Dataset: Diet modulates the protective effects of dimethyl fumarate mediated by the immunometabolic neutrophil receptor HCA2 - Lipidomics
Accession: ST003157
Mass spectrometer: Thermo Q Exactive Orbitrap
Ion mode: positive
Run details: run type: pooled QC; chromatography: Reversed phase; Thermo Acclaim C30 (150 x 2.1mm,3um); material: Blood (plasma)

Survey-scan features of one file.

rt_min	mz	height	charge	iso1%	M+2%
16.40	878.6982	8.4e5	1	66	16
16.40	776.6510	3.3e5	1	58	16
16.43	980.2776	1.7e6	1	99	89
16.43	576.5345	1.2e6	1	49	10
16.43	1326.1009	6.4e5	1	89	44
16.43	1220.0375	5.4e5	1	92	43
16.43	465.3935	2.5e5	-	-	-
16.43	824.6489	1.9e5	-	-	-
16.43	503.4456	1.9e5	-	-	-
16.43	808.6196	1.6e5	-	-	-
16.43	577.5164	1.5e5	1	52	-
16.43	603.5316	1.3e5	1	35	-
16.43	913.6890	1.1e5	1	59	-
16.43	900.6795	1.1e5	-	-	-
16.45	581.4900	3.6e5	1	40	9
16.45	597.4633	2.0e5	1	52	-
16.47	802.6668	1.3e6	1	53	16
16.47	1309.1599	9.7e5	1	91	46
16.47	493.4247	2.0e5	1	26	-
16.50	630.6186	3.6e6	1	50	11
16.50	648.6296	1.9e6	1	42	11
16.50	612.6079	3.9e5	1	49	13
16.50	1318.2336	2.5e5	1	92	40
16.50	686.5848	2.5e5	1	50	-
16.53	687.5532	2.9e6	1	47	10
16.53	682.5977	1.8e6	1	45	-
16.53	841.7175	2.8e5	1	52	19
16.53	1335.1762	2.0e5	1	110	52
16.56	495.4410	3.9e5	1	40	-
16.56	760.6215	3.5e5	1	49	14
16.56	850.6724	3.0e5	1	57	-
16.56	521.4569	3.0e5	1	37	-
16.56	703.5275	2.9e5	1	49	18
16.58	749.5486	9.8e5	1	54	15
16.58	727.5667	3.6e5	1	66	19
16.58	744.5933	3.5e5	1	59	22
16.58	856.6768	2.7e5	1	67	20
16.58	629.5489	1.9e5	-	-	-
16.58	803.7013	1.9e5	1	57	15
16.63	852.6844	9.3e5	1	56	-
16.63	1516.4229	3.3e5	1	138	-
16.65	676.6218	6.6e5	1	48	12
16.65	654.6402	5.5e5	1	45	10
16.65	491.4096	2.0e5	1	34	-
16.68	713.5695	2.5e6	1	48	12
16.68	708.6143	1.6e6	1	48	13
16.68	604.6027	1.5e6	1	47	10
16.68	519.4410	3.0e5	1	44	-
16.68	729.5437	2.8e5	1	49	16
16.68	870.6948	2.7e5	1	55	18
16.68	911.7298	1.6e5	1	54	-
16.71	644.5954	3.7e6	1	45	10
16.71	622.6135	6.9e5	1	46	13
16.71	586.5921	2.3e5	1	38	-
16.71	937.7465	2.1e5	1	56	23
16.71	810.6387	1.7e5	1	65	-
16.71	660.5687	1.2e5	-	-	-
16.75	912.7680	3.1e5	1	54	-
16.75	919.6867	2.4e5	1	37	-
16.75	1123.6493	2.1e5	1	65	-
16.75	767.6189	2.0e5	1	45	-
16.75	815.7648	1.7e5	-	-	-
16.75	1313.5962	1.1e5	1	69	-
16.78	905.6697	3.0e6	1	54	15
16.78	917.7204	1.4e6	1	55	-
16.78	973.6573	1.2e6	1	50	14
16.78	1041.6448	8.4e5	1	55	18
16.78	1109.6324	5.7e5	1	52	23
16.78	877.7273	4.8e5	-	-	-
16.78	922.6598	3.8e5	1	69	13
16.78	1177.6199	3.7e5	1	60	22
16.78	895.6402	3.1e5	1	64	43
16.78	818.6636	2.8e5	1	55	-
16.78	1055.6608	2.4e5	1	47	-
16.78	987.6742	2.1e5	1	59	24
16.78	1245.6057	2.1e5	1	55	-
16.78	963.6283	1.9e5	1	65	51
16.78	990.6474	1.9e5	1	65	-
16.78	1191.6353	1.7e5	1	67	-
16.78	1031.6151	1.6e5	1	64	65
16.78	933.6943	1.6e5	1	65	-
16.78	1058.6330	1.5e5	1	62	-
16.78	732.6471	1.4e5	1	49	-
16.78	1167.5921	1.1e5	1	60	37
16.81	1099.6033	1.4e5	1	63	44
16.83	844.6784	4.9e5	1	56	21
16.83	1126.6215	1.3e5	1	56	-
16.85	878.7343	2.6e5	1	40	-
16.90	794.6870	2.2e6	1	52	15
16.90	812.6983	1.9e6	1	49	14
16.90	828.6837	6.4e5	1	52	18
16.90	902.6642	1.9e5	1	44	-
16.90	1038.6424	1.5e5	1	37	-
16.90	614.6233	1.3e5	1	56	-
16.92	632.6340	9.6e5	1	48	12
16.92	786.6436	1.1e5	1	49	-
16.95	865.6885	1.2e5	1	68	-
16.97	670.6113	4.6e5	1	51	-
16.97	630.6191	2.1e5	1	44	-
16.97	903.2853	2.0e5	-	-	-
16.97	904.2867	1.9e5	-	-	-
16.97	905.2851	1.9e5	1	46	37
16.99	672.6269	6.1e5	1	60	12
16.99	675.5538	5.3e5	1	47	11
16.99	650.6448	4.5e5	1	51	8
17.02	739.5855	3.8e5	1	49	15
17.02	734.6299	2.4e5	1	54	15
17.04	894.6955	7.5e5	1	62	25
17.06	765.6022	3.0e5	1	52	-
17.06	760.6463	2.4e5	1	52	12
17.09	789.6008	8.4e5	1	53	18
17.09	784.6469	6.2e5	1	54	-
17.09	805.5778	1.5e5	-	-	-
17.13	1591.4450	3.3e5	1	118	105
17.13	1590.4443	2.1e5	-	-	-
17.15	1055.3025	7.5e5	1	96	57
17.15	646.6131	7.3e5	1	42	9
17.15	1054.3017	7.0e5	-	-	-
17.15	624.6310	4.4e5	1	46	10
17.15	891.7062	2.2e5	1	55	-
17.18	684.6296	1.6e5	1	41	13
17.26	915.7085	5.1e5	1	68	-
17.26	910.7534	2.9e5	1	61	-
17.31	690.6390	1.3e6	1	48	11
17.31	870.6977	9.9e5	1	56	18
17.31	733.6153	3.7e5	1	48	-
17.31	751.6259	2.5e5	1	47	-
17.31	773.6042	2.0e5	1	61	17
17.31	650.6466	1.4e5	1	51	-
17.33	668.6569	9.7e5	1	48	12
17.36	658.6127	3.5e6	1	45	11
17.36	618.6199	1.4e6	1	44	10
17.36	636.6307	7.0e5	1	42	10
17.36	600.6093	1.4e5	1	48	-
17.43	316.1883	1.5e5	-	-	-
17.46	918.7233	2.6e5	-	-	-
17.46	913.7720	1.7e5	-	-	-
17.48	765.6014	1.0e6	1	52	16
17.48	760.6449	7.0e5	1	48	-
17.48	781.5776	1.3e5	-	-	-
17.50	848.6947	2.5e5	1	56	-
17.56	829.7155	1.4e6	1	40	12
17.56	851.6985	2.4e5	-	-	-
17.58	1372.1185	2.0e6	1	72	46
17.58	757.5537	2.0e6	1	40	-
17.58	725.6381	1.3e6	-	-	-
17.58	726.6326	1.0e6	1	41	-
17.58	684.5644	8.0e5	-	-	-
17.58	689.5045	7.1e5	1	66	-
17.58	1314.1351	5.2e5	1	78	69
17.58	647.5572	5.2e5	-	-	-
17.58	825.5404	4.5e5	1	60	-
17.58	888.7616	4.2e5	1	49	-
17.58	774.5424	3.6e5	1	65	-
17.58	912.7652	3.1e5	-	-	-
17.58	1664.4534	2.8e5	1	152	-
17.58	886.7463	2.1e5	-	-	-
17.58	467.3728	2.0e5	-	-	-
17.58	951.4865	2.0e5	-	-	-
17.58	883.4991	1.9e5	-	-	-
17.58	1176.8537	1.6e5	-	-	-
17.58	1097.4910	1.6e5	-	-	-
17.58	339.2827	1.4e5	-	-	-
17.58	786.6604	1.2e5	-	-	-
17.58	608.8762	1.2e5	-	-	-
17.61	1351.1907	4.5e6	1	97	46
17.61	919.7331	1.2e6	1	69	-
17.61	879.7414	1.1e6	1	42	-
17.61	893.7185	1.1e6	1	63	-
17.61	893.5276	5.7e5	1	70	-
17.61	915.7823	4.1e5	-	-	-
17.61	634.6471	3.7e5	1	49	-
17.61	914.7799	3.6e5	-	-	-
17.61	747.5251	3.5e5	1	55	-
17.61	1272.1242	3.0e5	-	-	-
17.61	1029.5027	2.9e5	-	-	-
17.61	962.7538	2.9e5	-	-	-
17.61	698.6266	2.7e5	-	-	-
17.61	975.5326	2.6e5	-	-	-
17.61	1298.1407	2.5e5	1	70	-
17.61	607.5637	2.4e5	1	64	-
17.61	597.4864	1.9e5	-	-	-
17.61	1352.0144	1.7e5	1	82	-
17.61	789.6191	1.7e5	-	-	-
17.61	339.0323	1.6e5	-	-	-
17.61	549.5058	1.2e5	-	-	-
17.64	493.4236	3.5e6	1	32	-
17.64	853.7261	6.6e5	1	55	-
17.64	1378.2085	5.1e5	-	-	-
17.64	961.5176	4.3e5	1	73	-
17.64	1273.1287	3.9e5	1	34	-
17.64	856.7132	3.7e5	1	46	-
17.64	1399.1347	1.8e5	-	-	-
17.64	634.8761	1.6e5	-	-	-
17.64	1079.8433	1.4e5	-	-	-
17.64	771.5692	1.4e5	-	-	-
17.64	1043.5193	1.3e5	-	-	-
17.64	540.8891	1.2e5	-	-	-
17.64	838.8381	1.1e5	-	-	-
17.67	495.4396	3.3e6	1	35	6
